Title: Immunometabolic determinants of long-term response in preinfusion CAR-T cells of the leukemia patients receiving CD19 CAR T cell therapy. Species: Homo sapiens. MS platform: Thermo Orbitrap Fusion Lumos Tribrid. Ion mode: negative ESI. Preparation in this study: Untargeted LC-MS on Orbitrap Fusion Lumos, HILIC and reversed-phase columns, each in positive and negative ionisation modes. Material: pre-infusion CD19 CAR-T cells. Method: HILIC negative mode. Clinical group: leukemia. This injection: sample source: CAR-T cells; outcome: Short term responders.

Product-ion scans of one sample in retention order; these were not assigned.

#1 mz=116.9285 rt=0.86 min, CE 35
peak(100.9256, 1.00)

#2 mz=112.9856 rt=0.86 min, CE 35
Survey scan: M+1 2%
peak(68.9954, 1.00)
peak(112.9852, 0.03)

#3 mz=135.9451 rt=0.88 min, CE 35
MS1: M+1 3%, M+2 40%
peak(109.9416, 1.00)
peak(135.9446, 0.26)

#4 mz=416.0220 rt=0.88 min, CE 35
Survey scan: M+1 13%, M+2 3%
peak(120.9889, 0.82)
peak(160.0699, 0.85)
peak(218.2569, 0.96)
peak(279.9221, 0.89)
peak(340.9441, 0.91)
peak(391.1839, 1.00)

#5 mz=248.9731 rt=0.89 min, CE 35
peak(61.9881, 0.01)
peak(79.9571, 0.01)
peak(96.9597, 0.02)
peak(135.9448, 0.01)
peak(145.0959, 0.01)
peak(169.0654, 0.09)
peak(186.1589, 0.01)
peak(205.1590, 0.01)
peak(248.9728, 1.00)

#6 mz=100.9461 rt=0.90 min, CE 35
peak(57.0342, 0.03)
peak(59.0135, 0.18)
peak(60.0168, 0.01)
peak(84.9508, 0.23)
peak(100.9457, 1.00)

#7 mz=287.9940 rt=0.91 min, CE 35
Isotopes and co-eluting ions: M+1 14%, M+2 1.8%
peak(59.0135, 1.00)
peak(60.0168, 0.13)
peak(144.9517, 0.04)
peak(203.9724, 0.04)
peak(204.9731, 0.09)
peak(228.9737, 0.07)

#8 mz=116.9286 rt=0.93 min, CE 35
peak(99.9256, 1.00)
peak(116.9283, 0.82)

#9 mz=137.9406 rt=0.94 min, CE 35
peak(111.9372, 1.00)
peak(137.9402, 0.26)

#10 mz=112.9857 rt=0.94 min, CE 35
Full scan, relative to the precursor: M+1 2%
peak(68.9955, 1.00)
peak(112.9853, 0.03)

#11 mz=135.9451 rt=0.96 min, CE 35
peak(109.9416, 1.00)
peak(135.9446, 0.29)

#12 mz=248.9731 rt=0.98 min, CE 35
peak(79.9571, 0.07)
peak(80.9649, 0.01)
peak(84.0807, 0.01)
peak(96.9598, 0.02)
peak(145.1093, 0.01)
peak(169.0654, 0.06)
peak(185.0969, 0.02)
peak(220.0196, 0.01)
peak(234.0352, 0.01)
peak(248.9729, 1.00)

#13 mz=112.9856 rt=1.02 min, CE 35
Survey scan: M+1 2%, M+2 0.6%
peak(68.9955, 1.00)
peak(112.9853, 0.03)

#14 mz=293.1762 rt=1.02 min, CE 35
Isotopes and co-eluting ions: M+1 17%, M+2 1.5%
peak(71.0137, 0.05)
peak(96.9599, 0.08)
peak(177.0918, 0.05)
peak(192.1153, 0.11)
peak(193.1596, 0.06)
peak(205.1230, 0.06)
peak(220.1464, 0.48)
peak(221.1541, 1.00)
peak(236.1050, 0.62)
peak(293.1771, 0.14)

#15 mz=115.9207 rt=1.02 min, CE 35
peak(59.0136, 0.12)
peak(89.0143, 0.14)
peak(99.9255, 1.00)
peak(115.9204, 0.80)

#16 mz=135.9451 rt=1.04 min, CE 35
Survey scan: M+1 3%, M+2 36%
peak(109.9416, 1.00)
peak(135.9446, 0.27)

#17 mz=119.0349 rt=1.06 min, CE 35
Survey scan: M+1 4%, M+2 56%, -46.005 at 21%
peak(59.0136, 1.00)

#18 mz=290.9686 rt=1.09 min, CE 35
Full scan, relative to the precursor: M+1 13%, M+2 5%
peak(59.0135, 0.08)
peak(61.9881, 1.00)
peak(142.9437, 0.06)

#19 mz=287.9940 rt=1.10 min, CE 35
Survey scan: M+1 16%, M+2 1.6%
peak(59.0136, 1.00)
peak(60.0169, 0.12)
peak(144.9519, 0.04)
peak(204.9736, 0.08)
peak(228.9738, 0.06)

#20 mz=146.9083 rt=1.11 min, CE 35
peak(57.9754, 1.00)
peak(61.9880, 0.22)
peak(99.9254, 0.04)
peak(146.9079, 0.38)

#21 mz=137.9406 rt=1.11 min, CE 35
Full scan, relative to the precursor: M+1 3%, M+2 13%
peak(108.0213, 0.10)
peak(111.9370, 1.00)
peak(137.9400, 0.26)

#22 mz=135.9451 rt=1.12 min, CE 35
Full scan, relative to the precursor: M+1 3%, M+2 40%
peak(109.9418, 1.00)
peak(135.9448, 0.27)

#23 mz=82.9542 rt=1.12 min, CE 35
peak(50.9640, 0.04)
peak(66.0096, 0.01)
peak(66.9589, 0.28)
peak(68.0014, 0.01)
peak(82.9538, 1.00)

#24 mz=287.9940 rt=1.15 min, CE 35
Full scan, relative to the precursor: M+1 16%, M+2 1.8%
peak(59.0135, 1.00)
peak(143.9515, 0.07)
peak(203.9724, 0.14)
peak(227.9725, 0.10)

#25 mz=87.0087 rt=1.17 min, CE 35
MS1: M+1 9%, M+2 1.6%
peak(78.0632, 0.11)
peak(87.0085, 1.00)

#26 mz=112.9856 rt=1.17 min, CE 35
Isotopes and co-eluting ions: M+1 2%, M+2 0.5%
peak(68.9954, 1.00)
peak(112.9853, 0.03)

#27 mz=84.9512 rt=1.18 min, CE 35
peak(52.9611, 0.03)
peak(57.9932, 0.02)
peak(68.9560, 0.29)
peak(84.9509, 1.00)

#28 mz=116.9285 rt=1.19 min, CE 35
peak(100.9256, 1.00)
peak(101.9239, 0.08)

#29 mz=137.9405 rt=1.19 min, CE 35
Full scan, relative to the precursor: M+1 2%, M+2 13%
peak(111.9371, 1.00)
peak(137.9401, 0.27)

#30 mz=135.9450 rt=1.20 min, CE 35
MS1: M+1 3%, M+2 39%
peak(109.9417, 1.00)
peak(135.9447, 0.28)

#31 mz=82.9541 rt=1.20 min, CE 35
peak(50.9639, 0.03)
peak(66.9589, 0.25)
peak(82.9538, 1.00)

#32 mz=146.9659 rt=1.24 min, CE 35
peak(57.9753, 0.05)
peak(61.9880, 1.00)

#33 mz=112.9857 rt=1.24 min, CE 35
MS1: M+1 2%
peak(68.9955, 1.00)
peak(112.9854, 0.03)

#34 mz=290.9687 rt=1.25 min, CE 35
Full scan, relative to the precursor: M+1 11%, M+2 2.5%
peak(59.0135, 0.08)
peak(61.9880, 1.00)
peak(142.9437, 0.07)

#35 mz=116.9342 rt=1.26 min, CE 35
peak(99.9254, 1.00)

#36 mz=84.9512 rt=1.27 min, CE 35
peak(52.9610, 0.03)
peak(57.9932, 0.02)
peak(68.9560, 0.24)
peak(84.9509, 1.00)

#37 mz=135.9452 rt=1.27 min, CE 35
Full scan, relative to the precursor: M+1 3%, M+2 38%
peak(109.9418, 1.00)
peak(135.9448, 0.28)

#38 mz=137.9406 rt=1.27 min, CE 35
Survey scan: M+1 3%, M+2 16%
peak(111.9370, 1.00)
peak(137.9400, 0.28)

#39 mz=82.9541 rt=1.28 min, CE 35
peak(50.9640, 0.03)
peak(66.9589, 0.26)
peak(82.9538, 1.00)

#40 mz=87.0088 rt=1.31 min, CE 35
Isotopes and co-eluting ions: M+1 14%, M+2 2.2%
peak(78.0237, 0.21)
peak(81.9502, 0.19)
peak(87.0084, 1.00)

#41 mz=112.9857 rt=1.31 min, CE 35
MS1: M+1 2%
peak(68.9955, 1.00)
peak(112.9853, 0.03)

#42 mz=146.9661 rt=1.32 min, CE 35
peak(61.9880, 1.00)

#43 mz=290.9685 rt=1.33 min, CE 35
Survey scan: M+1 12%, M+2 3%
peak(59.0135, 0.09)
peak(61.9880, 1.00)
peak(142.9438, 0.07)

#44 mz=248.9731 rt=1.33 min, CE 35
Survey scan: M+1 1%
peak(61.9880, 0.02)
peak(79.9570, 0.03)
peak(80.9649, 0.01)
peak(93.0342, 0.06)
peak(184.9986, 0.01)
peak(248.9727, 1.00)

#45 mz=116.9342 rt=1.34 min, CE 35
peak(99.9254, 1.00)

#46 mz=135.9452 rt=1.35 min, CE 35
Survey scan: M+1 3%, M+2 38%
peak(109.9416, 1.00)
peak(135.9445, 0.30)

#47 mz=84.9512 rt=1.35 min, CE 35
peak(52.9610, 0.02)
peak(57.9931, 0.03)
peak(68.0012, 0.01)
peak(68.9559, 0.26)
peak(82.8680, 0.01)
peak(84.9508, 1.00)

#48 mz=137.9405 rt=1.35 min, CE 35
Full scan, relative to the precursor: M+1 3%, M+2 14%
peak(111.9372, 1.00)
peak(137.9401, 0.29)

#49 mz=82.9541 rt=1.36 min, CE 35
peak(50.9639, 0.03)
peak(66.9589, 0.26)
peak(68.0014, 0.01)
peak(82.9538, 1.00)

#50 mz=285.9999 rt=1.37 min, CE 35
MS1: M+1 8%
peak(59.0135, 1.00)
peak(141.9570, 0.07)
peak(201.9780, 0.12)
peak(225.9781, 0.08)

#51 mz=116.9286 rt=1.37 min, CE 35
peak(100.9257, 1.00)

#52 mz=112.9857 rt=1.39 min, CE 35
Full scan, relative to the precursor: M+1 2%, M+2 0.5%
peak(68.9955, 1.00)
peak(112.9853, 0.03)

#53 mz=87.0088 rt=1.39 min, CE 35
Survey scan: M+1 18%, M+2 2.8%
peak(54.3124, 0.23)
peak(69.7163, 0.21)
peak(80.5543, 0.23)
peak(84.7734, 0.23)
peak(84.9451, 0.26)
peak(87.0084, 1.00)

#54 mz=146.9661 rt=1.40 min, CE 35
peak(61.9880, 1.00)

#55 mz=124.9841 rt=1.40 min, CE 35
peak(61.9880, 1.00)
peak(96.9597, 0.11)

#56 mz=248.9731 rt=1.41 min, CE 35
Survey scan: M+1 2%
peak(61.9881, 0.02)
peak(65.9927, 0.01)
peak(79.9570, 0.03)
peak(93.0343, 0.06)
peak(154.9899, 0.01)
peak(184.0018, 0.01)
peak(248.9728, 1.00)

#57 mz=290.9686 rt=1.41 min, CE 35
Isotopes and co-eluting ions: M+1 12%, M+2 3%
peak(59.0135, 0.09)
peak(61.9881, 1.00)
peak(142.9438, 0.06)

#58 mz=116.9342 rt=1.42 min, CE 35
peak(99.9255, 1.00)

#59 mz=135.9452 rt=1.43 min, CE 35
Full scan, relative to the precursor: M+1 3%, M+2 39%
peak(109.9416, 1.00)
peak(135.9446, 0.27)

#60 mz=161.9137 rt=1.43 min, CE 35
peak(61.9881, 0.05)
peak(99.9256, 0.10)
peak(115.9205, 1.00)
peak(161.9135, 0.08)

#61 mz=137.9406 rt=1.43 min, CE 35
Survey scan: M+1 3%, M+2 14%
peak(111.9371, 1.00)
peak(137.9401, 0.27)

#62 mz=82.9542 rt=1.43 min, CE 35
peak(50.9639, 0.02)
peak(52.9347, 0.02)
peak(65.0142, 0.02)
peak(66.9589, 0.28)
peak(68.0013, 0.06)
peak(82.9538, 1.00)

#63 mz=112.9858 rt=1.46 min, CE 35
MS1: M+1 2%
peak(68.9955, 1.00)

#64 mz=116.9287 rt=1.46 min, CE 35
peak(100.9257, 1.00)

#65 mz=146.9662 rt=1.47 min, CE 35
peak(61.9880, 1.00)

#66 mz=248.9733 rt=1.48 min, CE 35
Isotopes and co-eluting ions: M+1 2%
peak(61.9881, 0.03)
peak(79.9571, 0.02)
peak(93.0343, 0.05)
peak(178.9831, 0.01)
peak(181.9690, 0.01)
peak(184.0009, 0.01)
peak(229.9733, 0.01)
peak(248.9727, 1.00)

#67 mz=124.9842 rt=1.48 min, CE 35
peak(61.9881, 1.00)
peak(96.9598, 0.03)

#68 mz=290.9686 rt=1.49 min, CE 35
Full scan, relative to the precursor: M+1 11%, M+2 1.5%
peak(59.0136, 0.07)
peak(61.9881, 1.00)
peak(142.9439, 0.07)

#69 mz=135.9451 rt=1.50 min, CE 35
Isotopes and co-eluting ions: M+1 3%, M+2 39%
peak(109.9417, 1.00)
peak(135.9447, 0.28)

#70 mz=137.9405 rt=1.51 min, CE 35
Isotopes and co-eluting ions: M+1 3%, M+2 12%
peak(111.9371, 1.00)
peak(137.9400, 0.28)

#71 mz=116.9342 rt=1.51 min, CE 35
peak(99.9255, 1.00)

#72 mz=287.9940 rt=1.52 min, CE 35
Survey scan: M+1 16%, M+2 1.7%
peak(59.0135, 1.00)
peak(60.0169, 0.14)
peak(61.9880, 0.06)
peak(144.9518, 0.04)
peak(204.9733, 0.09)
peak(228.9738, 0.07)

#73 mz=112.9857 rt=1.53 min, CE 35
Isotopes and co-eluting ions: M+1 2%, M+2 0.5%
peak(68.9955, 1.00)
peak(112.9853, 0.03)

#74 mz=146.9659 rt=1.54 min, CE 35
peak(61.9881, 1.00)

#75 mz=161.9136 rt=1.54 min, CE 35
peak(61.9881, 0.06)
peak(99.9256, 0.09)
peak(115.9205, 1.00)
peak(161.9135, 0.08)

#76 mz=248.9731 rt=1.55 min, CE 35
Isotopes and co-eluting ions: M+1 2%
peak(61.9880, 0.04)
peak(79.9572, 0.01)
peak(93.0342, 0.03)
peak(184.0015, 0.01)
peak(248.9727, 1.00)

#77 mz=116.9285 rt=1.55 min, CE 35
peak(59.0135, 0.03)
peak(100.9256, 1.00)

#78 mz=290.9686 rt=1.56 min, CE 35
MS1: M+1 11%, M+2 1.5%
peak(59.0135, 0.07)
peak(61.9880, 1.00)
peak(142.9438, 0.07)

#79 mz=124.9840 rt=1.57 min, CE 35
peak(61.9880, 1.00)

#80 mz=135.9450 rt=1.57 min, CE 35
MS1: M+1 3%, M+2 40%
peak(109.9416, 1.00)
peak(135.9446, 0.29)

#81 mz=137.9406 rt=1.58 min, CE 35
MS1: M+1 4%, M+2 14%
peak(108.0215, 0.04)
peak(111.9372, 1.00)
peak(137.9402, 0.28)

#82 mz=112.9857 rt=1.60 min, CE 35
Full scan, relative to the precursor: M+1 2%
peak(68.9954, 1.00)
peak(112.9853, 0.03)

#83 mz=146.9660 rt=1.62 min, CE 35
peak(61.9880, 1.00)

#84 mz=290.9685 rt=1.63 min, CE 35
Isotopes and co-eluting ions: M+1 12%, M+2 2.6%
peak(59.0135, 0.06)
peak(61.9880, 1.00)
peak(142.9437, 0.05)

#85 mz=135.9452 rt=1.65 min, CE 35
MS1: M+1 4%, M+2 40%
peak(109.9417, 1.00)
peak(135.9447, 0.28)

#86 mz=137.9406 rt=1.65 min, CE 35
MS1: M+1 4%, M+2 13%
peak(108.0213, 0.04)
peak(111.9370, 1.00)
peak(137.9400, 0.28)

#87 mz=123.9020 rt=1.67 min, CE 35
peak(53.9556, 0.02)
peak(59.0557, 0.02)
peak(66.0347, 0.03)
peak(94.0297, 0.05)
peak(123.9016, 1.00)

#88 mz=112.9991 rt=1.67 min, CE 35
peak(68.9955, 1.00)

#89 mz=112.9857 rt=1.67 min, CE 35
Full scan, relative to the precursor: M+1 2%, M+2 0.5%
peak(68.9955, 1.00)

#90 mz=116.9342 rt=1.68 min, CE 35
peak(99.9254, 1.00)

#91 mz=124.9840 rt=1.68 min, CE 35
peak(61.9880, 1.00)

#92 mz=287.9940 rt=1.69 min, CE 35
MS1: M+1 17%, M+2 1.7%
peak(59.0135, 1.00)
peak(60.0168, 0.13)
peak(143.9516, 0.03)
peak(144.9517, 0.03)
peak(203.9724, 0.04)
peak(204.9731, 0.09)
peak(228.9736, 0.07)

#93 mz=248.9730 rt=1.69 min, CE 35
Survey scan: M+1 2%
peak(61.9880, 0.02)
peak(79.9571, 0.01)
peak(93.0344, 0.01)
peak(176.9931, 0.01)
peak(184.0020, 0.01)
peak(185.0007, 0.01)
peak(190.8532, 0.01)
peak(240.1871, 0.01)
peak(248.9728, 1.00)

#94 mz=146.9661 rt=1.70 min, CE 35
peak(61.9881, 1.00)

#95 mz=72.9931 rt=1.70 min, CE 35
peak(51.3786, 0.25)
peak(72.9928, 1.00)

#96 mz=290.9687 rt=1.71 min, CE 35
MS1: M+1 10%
peak(59.0136, 0.08)
peak(61.9881, 1.00)
peak(142.9439, 0.06)

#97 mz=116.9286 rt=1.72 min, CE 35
peak(99.9254, 1.00)
peak(116.9281, 0.84)

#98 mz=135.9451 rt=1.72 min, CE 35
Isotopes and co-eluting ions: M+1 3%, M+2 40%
peak(109.9416, 1.00)
peak(135.9445, 0.29)

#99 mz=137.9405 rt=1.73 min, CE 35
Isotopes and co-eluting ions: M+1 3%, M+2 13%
peak(108.0213, 0.04)
peak(111.9370, 1.00)
peak(137.9400, 0.30)

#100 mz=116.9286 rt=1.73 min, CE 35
peak(59.0135, 0.03)
peak(100.9256, 1.00)
